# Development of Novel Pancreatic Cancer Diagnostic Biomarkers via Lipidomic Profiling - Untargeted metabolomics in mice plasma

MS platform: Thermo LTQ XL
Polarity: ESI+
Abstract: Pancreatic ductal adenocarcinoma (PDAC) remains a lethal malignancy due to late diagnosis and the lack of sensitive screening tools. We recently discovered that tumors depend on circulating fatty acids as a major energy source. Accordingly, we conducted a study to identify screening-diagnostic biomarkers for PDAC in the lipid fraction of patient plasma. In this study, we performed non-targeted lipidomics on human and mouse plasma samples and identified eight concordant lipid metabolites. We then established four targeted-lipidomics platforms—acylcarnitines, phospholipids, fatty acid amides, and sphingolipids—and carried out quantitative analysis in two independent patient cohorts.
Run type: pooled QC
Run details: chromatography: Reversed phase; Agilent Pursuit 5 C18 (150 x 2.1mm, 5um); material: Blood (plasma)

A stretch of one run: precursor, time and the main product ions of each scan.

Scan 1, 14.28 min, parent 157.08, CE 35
157.01 4
139.02 26
128.94 4
127.95 8
124.92 7
120.96 3
114.91 100
110.96 4
101.99 19
96.89 4

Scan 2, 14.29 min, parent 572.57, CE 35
555.72 12
553.53 14
541.63 17
539.41 9
515.67 13
511.58 10
505.10 12
503.33 13
502.60 11
501.65 11
437.20 15
435.24 14
430.41 41
429.43 100
401.41 9
326.22 21
321.39 12
317.19 17
303.37 17
293.13 10
270.47 12
179.06 16

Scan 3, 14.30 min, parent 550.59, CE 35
533.67 2
532.65 8
531.56 5
517.54 5
508.72 3
507.49 2
504.64 2
491.59 4
490.69 7
489.62 2
480.68 2
464.68 13
447.39 2
354.41 4
340.53 5
326.36 3
299.37 16
298.35 100
270.14 3

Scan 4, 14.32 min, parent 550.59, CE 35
533.61 2
532.63 5
531.54 5
517.52 3
508.77 4
491.54 2
490.72 8
489.59 2
480.66 2
466.62 3
465.57 2
464.64 13
452.69 3
424.46 3
382.39 2
354.46 3
340.56 4
326.38 4
299.43 19
298.33 100

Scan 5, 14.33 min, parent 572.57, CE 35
554.78 13
553.64 30
541.54 20
539.51 16
531.31 14
529.61 16
526.77 14
513.60 18
505.19 20
504.56 12
503.49 13
502.68 26
501.50 14
436.99 21
433.46 12
430.49 17
429.47 100
401.48 11
317.27 11
303.30 29
293.37 10
289.27 13

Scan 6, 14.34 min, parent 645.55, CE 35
628.84 4
627.75 20
626.47 6
615.67 4
614.97 5
613.78 7
612.76 6
601.37 4
585.20 6
577.63 4
576.85 7
571.79 6
557.69 4
532.59 4
531.75 6
509.38 4
508.42 4
494.31 4
369.50 14
366.33 6
278.23 7
277.26 100

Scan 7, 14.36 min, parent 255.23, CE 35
238.31 12
237.04 100
223.05 20
222.07 4
219.18 15
213.19 8
212.56 7
209.11 7
205.16 4
199.19 5
195.05 11
186.97 8
180.95 6
170.90 5
166.95 4
153.02 4
149.04 7
142.99 4
135.06 5
123.04 6
120.91 5
111.00 4

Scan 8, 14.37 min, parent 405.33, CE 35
387.50 27
386.49 13
373.31 75
372.60 8
363.40 15
361.30 25
360.37 100
359.28 24
348.33 8
347.32 41
346.21 12
345.25 59
337.24 16
333.40 17
331.28 15
319.27 6
317.23 10
315.29 6
305.30 6
303.20 7
300.19 8
287.31 6

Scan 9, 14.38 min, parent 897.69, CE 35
641.72 2
640.64 5
639.54 10
620.59 31
619.60 100
618.75 20
617.55 46
615.67 2
614.55 4
613.59 10
598.64 5
597.60 14
596.87 4
595.63 5
319.30 3
301.35 2

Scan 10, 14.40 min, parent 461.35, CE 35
429.38 100
401.35 4
178.94 5

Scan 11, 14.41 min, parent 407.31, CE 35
389.43 17
388.62 7
376.40 7
375.34 45
374.33 17
365.27 7
364.38 4
363.38 5
361.35 30
360.36 100
352.50 11
351.35 29
349.29 7
348.28 6
347.37 11
346.39 5
339.11 10
334.41 5
319.50 6
305.32 4
295.17 8
270.94 19

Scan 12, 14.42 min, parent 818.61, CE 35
801.78 24
800.82 28
800.08 18
799.21 18
788.75 28
787.74 100
786.74 32
785.77 22
759.76 13
757.83 13
749.91 15
749.18 14
733.67 21
667.69 13
666.73 14
649.68 14
597.57 21
534.97 13
529.56 20
513.44 15
445.38 26
325.09 19

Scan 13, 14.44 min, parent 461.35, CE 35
443.29 2
429.38 100
401.36 4
178.96 4

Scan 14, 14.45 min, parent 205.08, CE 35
204.76 2
188.04 3
187.05 9
186.13 3
177.05 4
176.13 2
174.06 3
172.86 3
171.97 2
162.98 17
162.28 14
160.97 3
148.87 97
146.97 2
144.91 100
135.04 4
120.95 3
104.75 2

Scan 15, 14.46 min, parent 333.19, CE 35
316.19 15
315.23 56
314.32 25
302.11 12
301.20 94
299.94 11
291.07 45
290.40 22
289.26 46
276.19 22
274.98 100
273.11 43
272.17 10
270.23 14
264.96 19
259.22 11
258.13 42
257.02 28
254.92 16
240.30 13
231.02 12
193.15 10

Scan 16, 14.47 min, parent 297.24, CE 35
280.23 6
279.19 100
278.16 11
265.18 37
264.26 8
261.28 16
255.21 19
254.19 9
253.16 6
251.15 14
247.17 7
238.17 7
237.03 22
228.94 18
228.04 10
226.97 6
225.12 6
223.17 6
195.11 7
179.14 5
177.13 6
160.88 5

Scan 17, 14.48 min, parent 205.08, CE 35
187.10 7
186.36 3
176.95 3
175.14 2
172.10 3
162.77 26
158.92 3
149.00 93
148.06 2
146.88 6
144.82 100
134.96 2
120.88 2
106.97 2
104.83 4

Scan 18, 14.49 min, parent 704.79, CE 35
687.79 3
686.88 9
685.75 38
685.13 7
671.75 5
668.62 5
667.50 27
567.87 3
508.74 10
495.77 13
494.70 50
492.76 4
481.66 28
480.66 100
478.76 8
467.71 14
466.59 41
453.72 13
452.66 37
452.06 3
450.62 4
242.35 3

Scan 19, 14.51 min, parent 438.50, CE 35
421.46 24
420.40 27
419.45 81
407.33 27
406.37 17
405.29 100
402.78 13
401.43 19
395.32 13
393.42 18
391.57 37
378.65 15
377.42 20
371.30 32
369.27 25
363.28 13
349.31 32
337.37 14
303.13 15
242.24 46
230.96 30
214.23 27

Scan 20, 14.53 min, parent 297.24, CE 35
280.29 6
279.26 100
278.37 16
265.19 38
264.18 8
261.34 18
260.60 5
255.10 31
251.21 10
238.19 6
237.04 29
229.02 16
227.92 6
227.04 8
223.27 6
213.10 5
209.09 5
195.13 14
191.20 5
165.05 5
160.93 8
133.00 8

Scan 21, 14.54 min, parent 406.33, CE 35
389.45 6
388.48 8
387.30 11
375.33 30
374.47 15
373.34 44
363.07 16
361.36 24
360.39 100
359.59 14
351.46 34
349.31 13
347.32 33
346.43 9
345.29 31
333.25 12
331.26 7
319.26 6
305.26 6
295.36 10
277.29 7
270.96 7

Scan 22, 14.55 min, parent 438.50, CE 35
421.35 22
420.44 37
419.39 88
407.50 33
406.34 29
405.42 100
401.29 27
395.37 17
393.31 24
390.97 31
379.39 20
377.45 37
371.33 33
370.47 37
369.19 38
365.46 14
363.41 20
349.36 43
335.25 20
242.28 54
231.08 28
214.24 42

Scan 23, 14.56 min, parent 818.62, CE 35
802.83 17
800.90 25
799.86 16
799.01 22
788.76 34
787.80 100
787.00 34
785.68 56
783.07 13
757.81 23
757.06 17
750.73 24
749.48 15
734.56 12
733.64 19
681.22 25
666.71 12
665.38 18
639.59 13
534.74 13
513.38 13
461.39 13

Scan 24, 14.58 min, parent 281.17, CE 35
263.27 42
262.33 6
250.17 7
249.06 22
245.29 5
239.16 17
238.24 6
235.10 8
225.06 39
224.16 7
223.07 9
221.17 10
212.94 5
207.00 27
205.92 100
205.03 47
179.07 8
168.01 5
166.97 5
151.02 12
149.99 39
148.91 47

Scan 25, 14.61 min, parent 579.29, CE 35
562.74 3
561.59 4
560.65 7
547.63 3
546.70 7
535.73 2
534.71 4
532.35 3
520.53 2
519.25 5
511.70 2
510.80 5
508.75 2
494.60 2
489.81 3
488.81 2
326.43 2
301.13 100

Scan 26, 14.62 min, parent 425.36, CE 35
408.47 15
407.34 46
406.40 34
396.97 12
393.46 64
392.24 39
389.57 16
388.36 12
379.45 20
378.73 25
366.29 34
365.25 100
364.62 27
357.18 80
353.34 12
351.30 17
335.40 34
309.28 13
289.01 55
280.91 92
231.03 20
155.01 45

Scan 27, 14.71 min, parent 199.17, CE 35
196.90 20
184.03 7
182.11 4
181.09 65
179.97 5
179.06 53
171.21 6
167.99 4
167.01 33
166.25 5
163.15 21
157.01 11
156.00 12
153.10 9
144.94 6
138.93 13
138.27 4
112.88 5
110.97 100
96.96 8
82.98 4
68.88 12

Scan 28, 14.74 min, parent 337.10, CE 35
319.32 100
318.30 25
305.22 77
304.22 21
295.17 41
294.35 13
293.34 10
291.24 21
279.14 21
277.18 39
276.38 15
268.98 22
265.23 19
263.23 26
251.06 16
249.16 17
235.03 12
207.19 11
201.03 28
193.19 9
158.94 19
150.94 14

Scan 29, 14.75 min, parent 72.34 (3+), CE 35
119.07 10
71.97 72
54.90 100

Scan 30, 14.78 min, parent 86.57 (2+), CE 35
86.89 74
70.90 16
68.83 17
56.89 7
54.82 100
